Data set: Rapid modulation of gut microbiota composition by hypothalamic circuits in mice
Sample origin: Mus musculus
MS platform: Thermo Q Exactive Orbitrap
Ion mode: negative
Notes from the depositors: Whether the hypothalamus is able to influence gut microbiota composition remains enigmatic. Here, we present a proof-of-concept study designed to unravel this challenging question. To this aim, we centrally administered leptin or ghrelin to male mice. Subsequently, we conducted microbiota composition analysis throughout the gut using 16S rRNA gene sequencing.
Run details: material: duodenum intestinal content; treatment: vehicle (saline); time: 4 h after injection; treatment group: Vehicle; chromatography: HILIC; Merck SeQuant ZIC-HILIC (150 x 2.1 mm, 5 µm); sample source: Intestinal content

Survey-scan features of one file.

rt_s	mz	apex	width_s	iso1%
460	96.9610	6.0e4	33	-
460	63.9925	4.7e4	40	-
463	229.1560	6.6e5	16	-
463	192.0345	2.8e5	29	-
463	182.9973	2.4e5	23	-
463	239.0774	2.0e5	16	-
463	91.0286	1.4e5	19	-
463	102.0206	8.4e4	39	-
467	367.0521	9.5e5	19	10
467	174.0177	9.0e5	10	-
467	175.0383	6.2e5	16	-
467	174.9624	6.2e5	13	-
467	113.0258	3.2e5	36	-
467	256.9489	1.9e5	16	-
467	91.9905	1.7e5	16	-
467	254.9511	1.6e5	23	-
467	349.0415	1.5e5	16	-
467	355.0097	1.2e5	19	-
467	136.0356	7.4e4	42	-
470	175.0876	9.6e5	13	-
470	87.0094	8.1e5	19	-
470	302.9679	5.0e5	16	-
470	690.3188	3.5e5	16	-
470	304.9648	3.4e5	19	-
470	276.0360	2.9e5	19	-
470	245.9844	2.7e5	23	-
470	336.9291	2.4e5	13	-
470	338.9261	2.0e5	19	-
470	91.9913	1.6e5	33	-
470	321.0466	1.5e5	19	-
470	359.0431	1.5e5	13	-
470	127.0049	1.3e5	26	-
470	125.0368	1.0e5	46	-
470	467.3015	1.0e5	32	-
473	305.0337	1.0e6	13	-
473	243.0622	9.5e5	10	-
473	571.2891	5.1e5	16	-
473	227.1405	4.6e5	23	-
473	91.0277	2.8e5	52	-
473	273.0200	2.5e5	62	-
473	303.2329	2.0e5	79	-
473	311.0618	1.9e5	16	-
473	206.0464	1.0e5	52	-
473	150.9927	6.4e4	26	-
473	139.0048	6.4e4	65	-
473	152.0306	6.1e4	62	-
473	261.1272	5.7e4	19	-
476	204.1247	7.8e5	13	-
476	204.0307	6.4e5	10	-
476	68.9958	6.3e5	23	-
476	197.0131	5.1e5	42	-
476	190.9293	3.5e5	39	-
476	140.9873	3.0e5	19	-
476	152.9969	1.8e5	72	-
476	399.2613	1.7e5	10	-
476	146.9398	1.3e5	42	-
476	132.0137	8.3e4	46	-
476	93.0101	7.3e4	36	-
476	313.2383	5.7e4	43	-
479	231.9319	6.8e5	16	-
479	578.2466	6.5e5	10	-
479	314.2083	5.1e5	10	-
479	207.0516	4.6e5	19	-
479	90.9817	2.7e5	16	-
479	256.0592	2.5e5	13	-
479	83.0256	1.6e5	23	-
479	217.0301	1.6e5	17	-
479	676.3408	1.5e5	17	-
479	326.2088	1.2e5	13	-
479	218.9652	7.9e4	10	-
479	90.9935	7.7e4	17	-
479	159.0673	4.7e4	20	-
479	128.9610	4.2e4	13	-
479	112.0248	3.9e4	23	-
479	280.2364	3.6e4	23	-
483	220.0831	7.9e5	19	-
483	119.0362	4.7e5	36	-
483	318.0292	2.8e5	10	-
483	182.9829	2.5e5	10	-
483	178.9781	1.0e5	17	-
483	289.0675	7.3e4	20	-
483	162.9836	6.5e4	17	-
483	453.3051	2.9e4	23	-
486	82.9614	8.9e5	13	-
486	850.5640	8.3e5	10	-
486	155.0109	4.3e5	13	-
486	125.9921	2.7e5	13	-
486	64.9702	2.1e5	13	-
486	80.9634	1.5e5	13	-
486	317.0513	7.3e4	13	-
486	144.0314	2.6e4	26	-
489	150.0241	1.0e5	20	-
489	348.1929	7.5e4	20	-
493	71.0139	2.0e5	13	-
496	397.2458	5.3e5	17	19
496	215.1405	5.2e5	10	-
496	385.2459	2.9e5	17	-
496	261.1242	2.1e5	23	-
496	135.0197	1.7e5	17	-
496	456.2827	1.6e5	20	-
496	215.0335	1.4e5	13	-
496	143.0361	1.4e5	13	-
496	441.2723	1.4e5	13	-
496	514.3246	1.3e5	13	-
496	358.1985	9.5e4	10	-
496	461.2435	9.1e4	10	-
496	471.2822	3.1e4	23	-
499	344.2193	2.6e5	13	-
499	332.1650	1.5e5	13	-
499	372.2141	1.3e5	10	-
499	429.2719	8.0e4	17	-
499	470.2983	5.3e4	13	-
499	816.5764	4.7e4	19	-
502	89.1765	1.1e5	13	-
502	256.0938	4.5e4	16	-
506	213.1250	4.0e5	13	-
506	188.0935	2.7e5	16	-
506	334.1773	2.7e5	10	-
506	844.6102	2.7e4	16	-
509	68.9957	4.5e5	10	-
509	248.1139	4.5e5	16	-
509	144.1041	2.6e5	16	-
509	427.2564	2.3e5	19	29
509	455.2473	1.7e5	10	-
509	194.1175	1.2e5	13	-
509	546.3218	7.7e4	13	-
509	140.0113	7.3e4	26	-
509	412.2202	5.9e4	19	-
509	567.3514	5.7e4	19	-
509	527.3186	5.0e4	13	-
512	91.0013	1.0e6	39	-
512	492.3130	8.9e5	9	-
512	184.0754	6.9e5	16	-
512	238.1298	5.0e5	13	-
512	371.2299	4.3e5	16	22
512	137.1057	2.4e5	22	-
512	211.0940	2.4e5	16	-
512	186.0725	2.2e5	16	-
512	592.2252	2.0e5	13	-
512	195.1013	1.8e5	13	-
512	176.0938	7.9e4	13	-
512	383.2299	6.3e4	22	-
512	144.0466	4.3e4	16	-
512	158.0581	2.9e4	22	-
515	220.0830	9.0e5	13	8
515	119.0362	7.0e5	16	-
515	286.1770	4.4e5	22	13
515	101.0254	4.0e5	13	-
515	237.0255	3.6e5	16	-
515	112.0529	2.6e5	16	-
515	255.0722	1.5e5	16	-
515	182.9829	1.5e5	16	-
515	276.0173	1.4e5	16	-
515	454.2664	8.9e4	26	-
515	92.9755	8.7e4	39	-
515	112.9893	7.8e4	19	-
515	120.0137	5.3e4	42	-
515	128.9609	4.8e4	25	-
515	183.0557	3.3e4	19	-
518	91.0016	8.9e5	48	-
518	68.9958	5.0e5	32	-
518	468.2825	4.4e5	13	-
518	75.0090	2.9e5	61	-
518	190.9293	2.7e5	16	-
518	111.0101	1.8e5	48	-
518	227.1406	1.7e5	16	-
518	442.2666	1.7e5	16	-
518	289.0687	1.6e5	13	-
518	273.0199	1.4e5	16	-
518	327.0937	1.3e5	10	-
518	500.3073	1.2e5	19	-
518	486.2925	1.1e5	16	-
518	415.2566	1.1e5	13	-
518	229.0038	1.0e5	29	-
518	146.9398	9.0e4	16	-
518	482.2977	8.5e4	16	-
518	183.0053	6.6e4	32	-
518	239.0777	6.5e4	48	-
518	183.0004	6.0e4	26	-
518	141.0319	2.6e4	22	-
522	231.9319	9.1e5	39	-
522	275.0229	8.5e5	13	-
522	401.2406	7.7e5	16	13
522	211.0289	6.4e5	13	-
522	296.6171	4.7e5	19	-
522	387.2249	4.5e5	23	-
522	71.0139	4.0e5	22	-
522	132.9931	3.6e5	48	-
522	140.9873	3.0e5	42	-
522	357.2145	2.8e5	39	21
522	318.1493	2.7e5	16	-
522	133.0199	2.0e5	39	-
522	233.0968	2.0e5	16	-
522	152.9875	1.9e5	16	-
522	166.9948	1.8e5	48	-
522	443.2512	1.7e5	16	-
522	513.3037	1.6e5	10	-
522	391.1989	1.6e5	16	-
522	498.2918	1.6e5	26	-
522	135.9721	1.5e5	39	-
522	96.0099	6.7e4	32	-
522	61.9871	6.4e4	42	-
522	139.0049	6.0e4	16	-
522	84.9912	5.2e4	26	-
522	159.0674	4.8e4	26	-
522	145.0631	3.4e4	49	-
525	437.2172	5.9e5	19	-
525	366.1803	5.1e5	13	-
525	316.1880	4.8e5	10	-
525	352.1647	3.2e5	16	-
525	343.1990	2.9e5	19	-
525	237.1014	2.2e5	13	-
525	439.2140	1.7e5	19	-
525	775.5991	1.6e5	10	-
525	117.0571	7.6e4	19	-
525	298.1771	7.0e4	19	-
525	138.0208	6.7e4	51	-
525	173.0576	4.1e4	29	-
528	168.0194	9.2e5	13	-
528	294.6013	3.7e5	13	27
528	124.0165	3.4e5	13	-
528	687.5398	3.1e5	13	-
528	723.5226	2.1e5	13	-
528	435.2253	8.9e4	23	-
528	423.2749	4.4e4	25	-
531	235.1090	9.8e5	10	-
531	201.8028	7.8e5	10	-
531	588.3309	5.4e5	10	-
531	193.8162	4.1e5	10	-
531	393.1910	3.4e5	23	14
531	91.0277	2.7e5	54	-
531	425.1632	2.2e5	13	-
531	288.6196	2.1e5	16	-
531	83.0256	1.9e5	36	-
531	472.2775	1.6e5	16	-
531	429.2356	1.5e5	23	-
531	508.2530	1.4e5	23	-
531	389.1864	1.4e5	19	-
531	284.0444	9.1e4	10	-
531	232.9320	8.8e4	29	-
531	98.9499	6.1e4	29	-
531	138.0321	5.3e4	35	-
531	84.9518	5.0e4	36	-
534	181.0727	8.9e5	13	-
534	192.0345	7.9e5	32	-
534	211.0020	5.1e5	23	-
534	578.3019	4.4e5	13	-
534	319.0648	4.4e5	16	-
534	423.2015	4.2e5	13	-
534	415.2199	3.7e5	13	-
534	86.0001	3.6e5	45	-
534	344.1831	3.2e5	16	-
534	147.0310	3.1e5	39	-
534	245.0070	3.0e5	26	-
534	358.1983	2.4e5	19	-
534	174.0466	2.3e5	16	-
534	145.0154	2.1e5	45	-
534	191.0206	1.9e5	26	-
534	212.9992	1.8e5	23	-
534	176.0437	1.7e5	26	-
534	425.1985	1.7e5	19	-
534	223.9005	1.2e5	23	-
534	230.0072	1.2e5	26	-
534	82.9545	1.1e5	19	-
534	182.9962	1.1e5	51	-
534	91.9907	9.3e4	99	-
534	387.1710	8.7e4	13	-
534	163.0624	8.7e4	42	-
534	249.0618	6.0e4	32	-
534	229.9374	4.3e4	26	-
538	72.9432	1.0e6	10	-
538	132.8691	9.3e5	51	-
538	266.0878	3.1e5	10	-
538	245.9843	2.9e5	13	-
538	431.2515	2.2e5	16	-
538	227.0233	1.9e5	23	-
538	169.0516	1.7e5	39	-
538	514.3061	1.6e5	16	-
538	242.0785	1.3e5	16	-
538	273.0202	1.2e5	16	-
538	473.2617	1.1e5	19	-
538	113.9902	1.0e5	45	-
538	247.0040	9.9e4	26	-
538	85.0299	9.3e4	32	-
538	348.0874	9.1e4	26	-
538	187.8618	8.3e4	20	-
538	792.5338	7.7e4	42	-
538	820.5645	7.2e4	16	-
538	516.3033	6.5e4	16	-
538	91.0182	4.4e4	39	-
538	84.0096	3.8e4	23	-
541	566.3474	9.9e5	13	-
541	154.9998	5.8e5	36	9
541	348.1602	4.0e5	13	-
541	384.1368	3.7e5	13	-
541	428.2517	2.8e5	13	-
541	467.2277	2.7e5	16	-
541	310.1352	1.6e5	13	-
541	464.2282	1.5e5	26	48
541	285.0614	1.5e5	16	-
541	411.1477	1.3e5	16	-
541	260.0884	1.3e5	13	-
541	133.0225	1.1e5	36	-
541	187.9426	1.0e5	32	-
541	328.1882	9.4e4	19	-
541	140.0365	5.1e4	29	-
541	171.0786	4.4e4	52	-
541	90.9866	3.9e4	26	-
544	272.1614	4.5e5	20	-
544	308.1382	4.4e5	20	-
544	228.0107	3.9e5	29	11
544	302.1720	2.9e5	16	-
544	338.1490	2.7e5	19	-
544	90.9815	2.6e5	29	-
544	379.1756	2.4e5	16	-
544	133.0102	2.4e5	36	-
544	217.1197	2.1e5	13	-
544	197.0133	2.0e5	39	-
544	375.1714	1.8e5	16	-
544	226.0128	1.4e5	26	-
544	458.2620	1.1e5	16	-
544	90.9973	1.1e5	61	-
544	354.1619	9.4e4	16	-
544	455.1736	9.3e4	20	-
544	196.0413	7.7e4	29	-
544	144.9930	7.4e4	35	-
544	284.1613	7.3e4	26	-
544	329.0646	4.7e4	23	-
548	186.0182	7.0e5	10	-
548	514.2835	6.6e5	16	27
548	154.0587	6.1e5	10	-
548	190.0351	4.2e5	10	-
548	194.0136	3.5e5	16	-
548	135.0198	3.5e5	45	-
548	80.9721	3.4e5	22	-
548	500.2721	2.9e5	13	-
548	288.9753	2.2e5	19	-
548	225.0080	1.9e5	19	-
548	294.0288	1.5e5	32	-
548	177.0413	1.4e5	26	-
548	221.0671	9.7e4	35	-
548	407.2069	8.7e4	36	-
551	205.8402	6.0e5	13	-
551	207.8372	5.1e5	16	-
551	221.9033	3.4e5	32	-
551	527.0495	3.0e5	13	-
551	258.8186	2.6e5	23	-
551	200.8061	2.3e5	23	-
551	277.0508	1.6e5	13	-
551	263.5229	1.5e5	13	-
551	350.1095	7.7e4	19	-
551	355.1988	4.9e4	22	-
554	275.0535	4.5e5	16	-
554	316.1880	2.8e5	23	-
554	80.9691	8.7e4	22	-
554	118.0523	5.4e4	84	-
557	259.1298	7.3e5	13	-
557	190.0416	5.4e5	9	-
557	106.9239	5.4e5	16	-
557	80.9730	4.4e5	13	-
557	80.9560	1.4e5	19	-
557	293.0099	1.1e5	26	-
557	352.9890	7.9e4	19	-
557	594.4979	4.1e4	16	-
560	223.0860	4.3e5	29	-
560	257.0699	2.0e5	22	-
560	317.0647	1.8e5	16	-
560	517.9884	1.7e5	19	-
560	513.9945	1.6e5	16	-
560	125.0023	1.6e5	22	-
560	408.9874	1.0e5	16	-
560	166.0650	9.8e4	19	-
560	519.9856	8.0e4	19	-
560	435.4894	6.4e4	19	-
560	314.1721	6.2e4	13	-
560	129.9417	5.0e4	13	-
560	365.2467	4.1e4	32	-
560	413.9807	4.0e4	19	-
563	248.9794	9.5e5	22	-
563	329.4831	5.2e5	22	-
563	356.9830	4.0e5	19	-
563	354.9861	3.4e5	22	-
563	409.9865	2.5e5	22	-
563	515.9914	2.2e5	22	-
563	358.9800	2.0e5	22	-
563	407.9895	1.9e5	19	-
563	409.1861	1.9e5	32	-
563	489.4908	1.3e5	16	-
563	180.9476	1.3e5	22	-
563	357.9817	1.2e5	19	-
563	332.4781	1.1e5	16	-
563	491.4874	9.8e4	16	-
563	231.9532	9.6e4	19	-
563	353.9875	9.0e4	16	-
563	141.9740	6.1e4	16	-
563	596.4958	5.8e4	19	-
563	276.4790	5.6e4	16	-
567	74.9404	8.9e5	26	-
567	301.9826	8.8e5	22	-
567	108.9211	8.2e5	22	-
